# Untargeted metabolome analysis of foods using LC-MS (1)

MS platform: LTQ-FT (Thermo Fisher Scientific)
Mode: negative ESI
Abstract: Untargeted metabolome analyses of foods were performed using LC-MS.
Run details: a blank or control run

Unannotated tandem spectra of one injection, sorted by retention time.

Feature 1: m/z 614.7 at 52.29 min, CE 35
426.9; 23
489.3; 30
513.1; 53
546.2; 42
555.3; 58
560.2; 37
564.8; 36
568.2; 63
569.2; 30
572.5; 55
573.1; 94
596.0; 81
596.9; 100
614.8; 41

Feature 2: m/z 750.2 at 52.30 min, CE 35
395.5; 26
673.8; 15
685.8; 21
703.9; 9
720.2; 40
722.6; 6
724.7; 7
731.6; 50
732.5; 36
740.6; 100
741.7; 88
747.0; 18
750.6; 6

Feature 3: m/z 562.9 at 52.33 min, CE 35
390.7; 26
391.3; 19
406.9; 18
488.5; 30
516.6; 100
518.9; 36
519.5; 19
520.9; 17
535.2; 31
537.1; 30
544.2; 27
545.1; 90
545.9; 37
563.0; 17

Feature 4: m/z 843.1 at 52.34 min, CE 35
322.2; 90
622.9; 43
638.4; 28
710.1; 100
764.7; 32
774.7; 86
784.5; 90
810.5; 45
820.0; 99
824.2; 27

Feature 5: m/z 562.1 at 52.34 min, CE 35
446.3; 24
468.5; 21
477.7; 25
494.0; 18
498.1; 28
499.7; 19
518.3; 96
519.1; 68
522.8; 27
542.4; 25
543.9; 40
544.8; 37
552.6; 29
553.2; 100

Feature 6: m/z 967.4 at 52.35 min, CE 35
806.0; 22
807.1; 100
864.6; 12
866.9; 19
928.6; 15
931.1; 22
938.9; 39
948.5; 15
949.5; 52

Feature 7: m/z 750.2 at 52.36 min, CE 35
652.9; 51
654.1; 23
679.5; 27
704.1; 12
714.1; 29
727.1; 41
728.0; 100
728.9; 38
732.4; 19

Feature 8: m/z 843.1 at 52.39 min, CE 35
700.9; 19
709.8; 9
739.5; 18
797.2; 11
802.0; 100
804.9; 9
813.3; 50
823.5; 78
833.0; 41

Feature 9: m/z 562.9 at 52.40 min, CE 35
494.8; 34
501.5; 43
517.2; 42
523.5; 78
527.1; 64
532.9; 31
535.0; 44
536.8; 33
543.2; 45
544.7; 66
547.0; 29
548.1; 30
553.2; 72
554.5; 100

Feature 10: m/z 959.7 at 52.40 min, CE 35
692.3; 40
803.8; 9
815.5; 25
913.0; 70
913.9; 100
918.4; 26
939.8; 68
942.2; 15

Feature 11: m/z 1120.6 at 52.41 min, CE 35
1061.8; 100

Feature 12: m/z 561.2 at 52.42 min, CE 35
217.3; 26
264.9; 12
418.9; 23
470.7; 16
477.1; 16
487.9; 23
508.3; 13
515.1; 55
519.9; 16
525.5; 27
537.8; 22
541.9; 42
543.0; 100
551.9; 26

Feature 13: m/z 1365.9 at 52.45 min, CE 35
464.8; 23
596.3; 37
1105.9; 100
1138.9; 20
1356.8; 47

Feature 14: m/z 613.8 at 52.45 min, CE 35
377.1; 100
517.1; 38
539.6; 32
549.2; 20
552.6; 34
567.4; 33
574.4; 60
576.8; 48
584.4; 72
590.8; 41
595.0; 69
596.6; 31
599.2; 32
604.4; 45

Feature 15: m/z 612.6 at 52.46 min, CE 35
486.0; 25
503.9; 38
527.9; 33
544.9; 48
558.0; 32
566.1; 68
567.0; 38
569.0; 28
591.0; 75
594.1; 30
594.8; 57
598.6; 36
603.0; 100
612.9; 30

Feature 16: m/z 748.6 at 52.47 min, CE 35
544.2; 28
652.0; 91
674.7; 43
694.1; 25
702.3; 62
703.0; 100
704.7; 59
722.0; 99
729.9; 38
738.3; 66
749.0; 32

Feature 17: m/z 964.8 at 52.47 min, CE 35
845.6; 28
894.5; 16
914.1; 51
918.4; 21
932.4; 100
936.2; 32
941.5; 24
947.6; 40

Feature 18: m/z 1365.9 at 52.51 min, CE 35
1347.2; 41
1362.0; 100

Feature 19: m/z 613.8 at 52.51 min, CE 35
367.4; 20
397.0; 17
469.4; 18
482.7; 47
496.5; 33
525.3; 29
527.4; 34
546.0; 45
554.4; 26
567.8; 22
570.4; 65
582.0; 69
595.9; 96
605.4; 100

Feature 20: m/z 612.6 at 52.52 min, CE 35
358.0; 13
362.4; 21
467.1; 43
505.3; 21
538.8; 45
542.1; 13
566.0; 17
566.8; 10
569.2; 13
574.3; 11
576.0; 21
594.9; 100
603.7; 17
612.7; 23

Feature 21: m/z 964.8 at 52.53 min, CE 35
797.9; 19
821.0; 48
822.9; 40
894.8; 73
920.1; 67
928.0; 33
935.0; 43
941.6; 100
944.2; 59

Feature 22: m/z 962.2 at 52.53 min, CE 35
631.8; 73
847.6; 51
906.7; 50
916.4; 84
918.7; 46
931.6; 33
962.4; 100

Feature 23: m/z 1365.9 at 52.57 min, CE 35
1322.3; 25
1339.0; 38
1343.5; 100

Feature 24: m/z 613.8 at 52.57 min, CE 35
357.1; 62
380.3; 21
444.0; 43
479.8; 41
493.2; 39
507.1; 23
526.4; 23
545.2; 42
567.1; 47
568.0; 52
569.5; 35
581.6; 37
595.7; 26
604.3; 100

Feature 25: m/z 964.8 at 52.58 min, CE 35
704.3; 25
782.4; 91
831.8; 26
903.8; 100
929.5; 57
946.2; 19

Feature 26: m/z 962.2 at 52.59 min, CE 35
574.5; 25
862.2; 100
872.5; 46
926.0; 84
943.9; 18
944.6; 25

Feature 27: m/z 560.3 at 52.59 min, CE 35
322.2; 39
454.8; 18
464.1; 25
465.3; 65
473.9; 31
476.9; 14
480.4; 50
492.9; 14
501.2; 18
505.9; 17
514.0; 89
515.0; 12
524.0; 25
542.6; 100

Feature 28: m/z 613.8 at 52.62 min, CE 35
331.0; 22
364.0; 27
463.0; 41
466.0; 100
484.8; 73
512.4; 24
520.9; 30
567.5; 81
568.2; 18
569.2; 64
572.0; 32
585.1; 45
595.1; 48
613.7; 84

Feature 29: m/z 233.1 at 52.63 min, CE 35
188.9; 2
215.1; 100
217.1; 2
233.3; 1

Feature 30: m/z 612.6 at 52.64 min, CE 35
409.2; 22
434.9; 17
468.6; 38
481.4; 16
486.9; 14
539.1; 14
556.9; 31
565.3; 66
566.1; 86
566.8; 73
569.9; 44
593.7; 100
595.1; 100
595.8; 39

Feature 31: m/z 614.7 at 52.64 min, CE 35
400.0; 13
485.1; 15
494.8; 28
526.3; 10
529.4; 33
541.0; 28
544.8; 21
569.3; 21
575.7; 21
588.0; 32
596.5; 100
597.2; 25
598.4; 11
606.2; 13

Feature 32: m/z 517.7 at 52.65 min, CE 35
255.2; 27
345.2; 75
427.3; 37
445.0; 48
471.2; 100
473.0; 58
474.0; 34
481.5; 55
485.2; 31
489.3; 20
498.6; 29
499.6; 70
500.3; 48
508.1; 19

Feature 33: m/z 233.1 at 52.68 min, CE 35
188.8; 1
215.2; 100
217.1; 2
233.3; 2

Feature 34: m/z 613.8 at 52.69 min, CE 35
400.6; 42
516.9; 37
517.7; 16
524.1; 46
550.6; 36
557.0; 40
569.9; 68
574.4; 54
577.7; 31
581.5; 100
585.9; 16
595.0; 52
595.9; 41
600.7; 49

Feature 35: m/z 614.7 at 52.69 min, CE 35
476.8; 48
489.2; 40
519.0; 37
526.4; 39
533.3; 33
537.1; 33
541.8; 36
568.1; 32
569.1; 44
579.0; 39
579.9; 42
581.0; 46
596.8; 52
597.5; 100

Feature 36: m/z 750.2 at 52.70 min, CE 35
587.7; 30
607.8; 24
611.3; 19
641.7; 21
664.4; 17
682.9; 34
704.3; 50
706.4; 17
719.4; 21
722.3; 37
723.2; 62
726.9; 69
727.9; 39
732.0; 100

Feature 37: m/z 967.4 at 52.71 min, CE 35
806.4; 61
807.2; 89
833.9; 100
835.1; 12
867.4; 17
909.2; 20
967.6; 27

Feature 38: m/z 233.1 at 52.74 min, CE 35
215.1; 100
217.0; 3
233.3; 2

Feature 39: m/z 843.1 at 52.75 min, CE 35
679.3; 9
741.9; 24
785.9; 11
797.2; 21
800.0; 13
806.1; 20
811.6; 15
819.2; 20
824.3; 41
825.0; 29
843.0; 100

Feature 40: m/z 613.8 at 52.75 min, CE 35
260.4; 31
324.9; 30
333.9; 23
343.0; 22
413.3; 35
498.2; 35
519.9; 31
523.1; 21
567.8; 27
595.3; 30
596.0; 24
597.2; 42
597.8; 34
604.4; 100

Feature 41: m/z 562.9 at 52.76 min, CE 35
217.8; 16
391.5; 8
403.1; 10
452.1; 10
462.8; 13
476.9; 9
517.0; 100
517.9; 17
519.0; 19
520.8; 9
539.4; 27
542.8; 27
545.0; 70
562.8; 46

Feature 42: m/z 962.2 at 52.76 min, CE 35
796.4; 11
871.7; 11
872.5; 71
903.2; 49
915.7; 50
920.8; 34
928.4; 19
943.7; 14
962.5; 100

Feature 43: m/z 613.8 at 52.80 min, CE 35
377.9; 21
483.2; 13
528.1; 20
546.0; 14
550.0; 20
553.4; 30
555.8; 42
566.9; 53
568.1; 33
568.8; 13
591.9; 16
595.6; 52
596.7; 18
605.5; 100

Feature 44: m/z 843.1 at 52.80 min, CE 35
570.0; 7
733.9; 5
736.4; 41
752.0; 8
774.5; 6
778.7; 12
789.1; 21
796.9; 100
799.5; 5
820.0; 6
824.4; 13
834.4; 5

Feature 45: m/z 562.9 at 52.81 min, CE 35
303.2; 27
387.7; 27
466.2; 25
467.2; 20
474.3; 29
475.3; 21
477.7; 27
515.9; 19
516.9; 49
527.1; 50
545.3; 100
553.1; 76
553.9; 37
554.6; 39

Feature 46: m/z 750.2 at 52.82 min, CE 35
570.1; 30
623.7; 19
647.0; 22
658.3; 66
659.8; 14
664.0; 61
697.1; 16
702.1; 20
717.9; 58
726.9; 100
729.6; 26
731.9; 13
732.6; 18
733.4; 20

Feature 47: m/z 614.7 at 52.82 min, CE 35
457.2; 27
554.2; 43
557.9; 29
561.9; 20
564.6; 32
569.2; 50
570.3; 100
571.0; 29
577.5; 23
586.7; 33
588.1; 34
595.7; 24
596.8; 78
605.0; 80

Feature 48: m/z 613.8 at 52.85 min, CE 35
423.3; 35
482.0; 23
491.3; 18
498.3; 29
517.1; 37
524.3; 30
529.1; 22
540.9; 45
566.9; 100
568.1; 48
568.9; 86
577.7; 33
595.1; 81
596.1; 49

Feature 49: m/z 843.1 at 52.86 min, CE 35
552.3; 58
743.4; 16
753.1; 27
806.7; 46
812.3; 18
816.4; 23
817.3; 17
825.0; 100
825.8; 19
829.4; 17
840.9; 37

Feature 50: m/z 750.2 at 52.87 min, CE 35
557.8; 10
671.0; 9
682.1; 60
703.5; 33
704.2; 100
706.0; 59
720.2; 9
724.3; 44
731.8; 93

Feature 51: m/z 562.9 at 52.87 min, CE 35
215.0; 45
276.2; 28
299.1; 21
351.3; 22
427.2; 44
456.8; 30
467.0; 28
519.1; 59
521.0; 27
532.8; 45
544.2; 99
544.9; 80
545.6; 27
554.4; 100

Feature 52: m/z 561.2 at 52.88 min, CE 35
413.7; 24
415.1; 17
460.9; 15
464.4; 33
471.0; 18
496.7; 23
501.1; 20
514.4; 50
515.1; 87
524.8; 34
542.9; 100
543.5; 62
547.7; 15
552.6; 29

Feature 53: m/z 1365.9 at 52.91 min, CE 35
518.0; 100
1116.2; 34

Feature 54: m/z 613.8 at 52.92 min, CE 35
422.3; 37
514.2; 28
518.2; 38
522.6; 21
536.6; 17
539.8; 64
544.9; 55
568.1; 67
569.1; 58
570.4; 18
573.9; 100
596.0; 35
596.9; 31
604.9; 54

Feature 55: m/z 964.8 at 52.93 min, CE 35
773.3; 21
836.1; 42
852.1; 26
898.6; 63
914.1; 21
920.3; 25
942.1; 14
946.5; 100
962.6; 41
964.6; 15

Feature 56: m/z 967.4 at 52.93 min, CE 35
848.9; 16
872.1; 100
887.2; 21
914.9; 44
920.8; 57
958.5; 5

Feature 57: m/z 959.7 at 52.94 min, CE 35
831.9; 100
905.5; 24
913.8; 15
915.2; 75
940.7; 23
941.5; 74

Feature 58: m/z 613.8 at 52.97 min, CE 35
516.7; 34
544.2; 31
545.9; 56
548.7; 88
551.8; 54
553.5; 45
555.9; 51
568.2; 35
571.4; 33
577.6; 36
591.1; 36
593.1; 96
595.8; 100
596.6; 35

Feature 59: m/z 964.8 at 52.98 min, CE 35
533.1; 23
788.4; 23
918.7; 26
920.8; 85
936.4; 23
942.8; 25
946.7; 100
948.8; 30

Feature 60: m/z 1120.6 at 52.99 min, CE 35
958.1; 62
1060.6; 100
